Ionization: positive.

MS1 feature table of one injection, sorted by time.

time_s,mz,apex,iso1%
236,669.084,1.9e1,-
237,545.033,4.1e1,-
237,969.651,2.7e1,-
237,668.084,2.1e1,-
237,635.159,1.9e1,-
237,448.097,1.8e1,-
237,754.066,1.4e1,-
237,333.542,1.0e1,-
238,112.016,1.4e1,-
239,640.277,2.4e1,-
239,365.141,4.1e1,-
239,154.992,1.3e1,-
240,422.162,4.2e1,-
240,182.991,1.3e1,-
241,597.174,2.8e1,-
241,291.174,2.3e1,-
241,159.966,1.3e1,-
241,169.981,2.0e1,-
241,100.508,1.0e1,-
242,143.965,1.1e1,-
242,355.070,1.8e1,-
242,114.969,1.6e1,-
242,110.021,1.2e1,-
243,145.931,1.6e1,-
243,112.015,1.6e1,-
243,660.805,1.2e1,-
243,432.289,3.2e1,-
243,653.321,2.9e1,-
243,653.808,1.9e1,-
243,171.997,1.3e1,-
244,299.144,1.1e1,-
245,667.096,2.9e1,-
245,330.550,2.5e1,-
245,568.331,1.9e1,-
245,956.141,3.3e1,-
245,665.067,2.7e1,-
247,361.058,4.2e1,-
248,293.070,4.7e1,-
248,612.175,3.2e1,-
248,338.807,1.8e1,-
248,841.097,2.5e1,-
248,322.175,1.2e1,-
248,592.252,1.1e1,-
249,481.094,2.0e1,-
250,773.205,2.6e1,-
250,115.968,1.7e1,-
250,958.141,1.3e1,-
250,330.552,3.8e1,-
250,610.270,3.7e1,-
251,603.108,2.3e1,-
251,618.569,2.2e1,56
251,900.146,1.9e1,-
251,666.085,1.6e1,-
251,1184.218,5.0e1,-
251,592.606,3.5e1,-
251,445.111,2.9e1,-
251,659.101,2.8e1,-
251,591.612,2.6e1,-
251,310.042,2.2e1,-
251,232.191,1.8e1,-
251,716.043,1.3e1,-
251,708.083,1.1e1,-
252,331.551,1.6e1,-
252,110.016,1.2e1,-
253,181.052,3.3e1,-
254,186.960,3.8e1,-
254,154.999,1.5e1,-
254,476.300,2.9e1,-
255,117.937,1.4e1,-
255,757.238,2.2e1,-
255,592.262,1.5e1,-
255,139.987,1.1e1,-
255,114.970,1.1e1,-
256,553.238,1.7e1,-
256,237.189,4.2e1,-
256,171.995,1.5e1,-
258,646.092,1.7e1,-
258,529.047,4.1e1,40
258,1837.397,3.2e1,-
258,945.647,2.4e1,-
258,654.093,1.4e1,-
258,346.231,1.2e1,-
259,648.575,3.9e1,-
259,1240.246,1.3e1,-
259,594.132,2.8e1,-
259,325.046,2.4e1,-
259,593.149,1.8e1,-
259,110.019,1.1e1,-
260,279.174,2.4e1,-
260,126.958,1.0e1,-
260,694.075,1.0e1,-
261,553.257,1.7e1,-
261,159.969,1.4e1,-
262,579.177,1.6e1,-
262,186.961,4.3e1,-
262,141.960,3.7e1,-
263,112.959,1.1e1,-
264,518.215,2.8e1,-
264,520.332,2.4e1,-
264,756.192,5.0e1,-
